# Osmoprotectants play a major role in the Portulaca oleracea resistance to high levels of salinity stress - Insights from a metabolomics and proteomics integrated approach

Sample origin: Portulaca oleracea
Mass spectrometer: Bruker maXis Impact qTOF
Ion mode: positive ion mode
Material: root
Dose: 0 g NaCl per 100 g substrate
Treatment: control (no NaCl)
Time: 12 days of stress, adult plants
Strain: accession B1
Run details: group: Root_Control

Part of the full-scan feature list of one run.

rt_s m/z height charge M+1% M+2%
626 868.1 9.7e2 - - -
627 324.2 1.0e3 - - -
627 354.3 9.6e2 - - -
627 327.2 1.7e3 - - -
627 722.5 9.8e2 - - -
627 430.9 8.9e2 - - -
627 623.0 8.2e2 - - -
628 431.2 8.2e2 - - -
628 896.6 9.4e2 1 63 -
628 489.8 8.9e2 - - -
629 438.4 9.0e2 - - -
629 293.2 1.3e3 - - -
630 816.9 1.1e3 - - -
630 700.8 1.0e3 - - -
630 461.4 9.1e2 - - -
630 368.4 8.7e2 - - -
630 867.6 8.4e2 - - -
630 601.5 1.1e3 - - -
630 714.6 9.4e2 - - -
630 453.8 9.3e2 - - -
631 362.9 1.3e3 - - -
631 430.9 1.2e3 - - -
631 360.3 9.9e2 - - -
632 777.9 9.5e2 - - -
632 526.4 8.3e2 - - -
633 295.0 2.4e3 - - -
633 362.9 1.1e3 - - -
633 984.2 8.4e2 - - -
633 739.2 1.1e3 - - -
633 874.6 8.8e2 - - -
634 758.9 1.2e3 - - -
634 297.9 8.4e2 - - -
634 797.6 1.1e3 - - -
634 914.0 9.0e2 - - -
634 431.2 8.3e2 - - -
635 549.4 8.6e2 - - -
635 925.7 9.8e2 - - -
636 758.5 9.5e2 - - -
637 955.2 1.0e3 - - -
638 430.9 1.0e3 - - -
638 664.5 9.6e2 - - -
638 693.5 8.2e2 - - -
639 983.7 1.0e3 - - -
639 436.3 1.0e3 - - -
639 868.1 1.0e3 - - -
640 816.9 1.2e3 - - -
640 495.8 1.1e3 - - -
640 984.2 1.0e3 - - -
640 751.5 1.2e3 - - -
641 694.0 8.1e2 - - -
641 739.5 1.2e3 - - -
641 486.3 1.0e3 - - -
642 307.2 2.1e3 - - -
642 327.2 2.0e3 - - -
642 523.9 9.5e2 - - -
642 306.9 1.3e3 - - -
642 681.5 1.2e3 - - -
643 897.1 8.2e2 - - -
643 327.1 1.5e3 - - -
643 720.2 1.1e3 - - -
643 714.6 9.9e2 - - -
643 461.4 9.2e2 - - -
643 339.3 9.1e2 - - -
644 362.9 1.5e3 - - -
645 430.9 1.0e3 - - -
645 1013.2 9.8e2 - - -
645 739.9 9.4e2 - - -
646 875.0 8.2e2 - - -
646 430.9 1.1e3 - - -
647 327.2 1.2e3 - - -
647 397.3 1.0e3 - - -
649 307.2 2.2e3 - - -
649 285.0 1.7e3 - - -
649 836.3 1.2e3 - - -
649 697.6 9.1e2 - - -
649 526.4 9.0e2 - - -
649 839.6 8.8e2 - - -
649 839.1 1.0e3 - - -
650 797.6 8.6e2 - - -
650 360.3 8.1e2 - - -
651 362.9 1.5e3 - - -
651 307.2 1.9e3 - - -
651 473.8 9.5e2 - - -
652 983.7 8.2e2 - - -
652 486.3 9.6e2 - - -
654 713.6 1.6e3 - - -
654 372.3 1.1e3 - - -
654 1070.8 1.1e3 - - -
654 984.2 1.0e3 - - -
654 397.3 9.2e2 - - -
654 839.1 9.2e2 - - -
655 339.3 1.2e3 - - -
655 1013.2 8.5e2 - - -
655 307.1 2.1e3 - - -
655 293.2 1.3e3 - - -
656 720.2 8.5e2 - - -
656 430.9 9.4e2 - - -
656 867.6 9.3e2 - - -
657 833.7 1.5e3 1 63 -
657 809.6 1.1e3 - - -
